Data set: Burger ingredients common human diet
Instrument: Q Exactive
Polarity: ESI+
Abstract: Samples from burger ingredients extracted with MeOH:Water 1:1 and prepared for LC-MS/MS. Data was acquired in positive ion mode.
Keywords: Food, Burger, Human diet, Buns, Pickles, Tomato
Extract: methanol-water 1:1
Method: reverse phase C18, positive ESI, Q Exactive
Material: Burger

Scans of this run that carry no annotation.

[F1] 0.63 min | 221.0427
104.1072(100), 221.0435(13), 201.0524(13), 192.0471(9), 203.0529(7)
74.0604(4), 104.0530(4), 150.0585(3), 153.0310(3), 156.0364(3)
162.0365(3), 200.0446(3), 129.0311(3), 191.0390(3), 73.0288(3)
85.0287(2), 171.0418(2), 60.0450(2), 120.0660(2)

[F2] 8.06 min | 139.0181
56.9654(100), 97.9915(9), 111.0918(5), 98.0967(4), 116.0023(3)
97.0652(3), 113.9638(2)

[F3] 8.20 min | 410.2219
369.1956(100), 387.2065(39), 269.1067(30), 351.1852(20), 333.1734(14)
251.0952(13), 229.0754(8), 287.1174(6), 259.1222(4), 241.1118(4)
410.2227(3), 253.8984(2)

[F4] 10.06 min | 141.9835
118.9676(100), 113.1078(25), 100.9571(14), 59.9308(13), 141.9840(8)
99.0997(7), 70.0655(5), 96.0805(4), 59.0689(4)

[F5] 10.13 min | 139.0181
56.9654(100), 97.9916(11), 98.0966(5), 111.0919(4), 116.0022(3)
97.0758(2), 113.9639(2)

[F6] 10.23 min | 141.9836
118.9676(100), 100.9570(21), 113.1074(15), 59.9308(10), 128.9631(5)
101.0601(5), 141.9836(5), 96.0809(5), 98.0963(4), 99.1001(4)
60.0450(3), 101.0795(3), 104.1050(3), 57.9577(3), 62.9286(3)

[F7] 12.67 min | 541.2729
401.2646(100), 473.2859(95), 329.2429(32), 477.6728(4), 466.3464(4)
134.0345(3)

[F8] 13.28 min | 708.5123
495.2668(100), 439.2039(63), 551.3309(45), 607.3935(35), 383.1407(29)
663.4564(19), 57.0704(15), 327.0773(11), 391.1599(3), 553.0311(3)
381.1812(3), 438.3863(3), 366.1245(3), 69.0784(3), 213.1285(2)
241.0474(2), 250.7633(2), 67.9394(2)

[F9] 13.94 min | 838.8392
226.9521(100), 158.9645(43), 90.9768(37), 362.9272(19), 430.9165(9)
294.9407(5), 705.2464(3), 531.0601(2), 294.2047(2), 542.7930(2)
331.7227(2), 142.8425(2), 84.9536(2), 343.8295(2), 622.8507(2)

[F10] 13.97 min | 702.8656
226.9519(100), 158.9645(54), 90.9769(46), 362.9275(13), 294.9391(5)
430.9164(3)

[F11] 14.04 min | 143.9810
79.0182(100), 120.9652(48), 88.0234(35), 70.0130(35), 91.0280(15)
56.9654(13), 102.9546(10), 80.0162(7), 100.0333(6), 61.9283(5)
143.9809(5), 89.0213(4), 82.0225(3), 61.0078(2), 71.0110(2)

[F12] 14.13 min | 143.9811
79.0182(100), 70.0130(45), 88.0234(26), 56.9654(15), 91.0279(14)
80.0161(9), 82.0227(5), 61.0078(4), 120.9651(4), 100.0332(3)
71.0110(3), 102.0341(2)

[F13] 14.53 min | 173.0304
150.0145(100), 122.0195(55), 132.0039(43), 113.9639(10), 99.0035(9)
149.9408(7), 131.9301(6), 173.0301(4), 104.0088(3), 90.9034(3)
131.9743(3), 149.9805(3), 72.9377(2), 130.9667(2)

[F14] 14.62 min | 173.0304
150.0144(100), 122.0194(52), 132.0038(43), 113.9639(12), 99.0034(9)
149.9408(8), 131.9301(6), 131.9743(3), 173.0310(3), 104.0086(3)
149.9797(3), 148.9774(3), 72.9375(3), 90.9035(2)
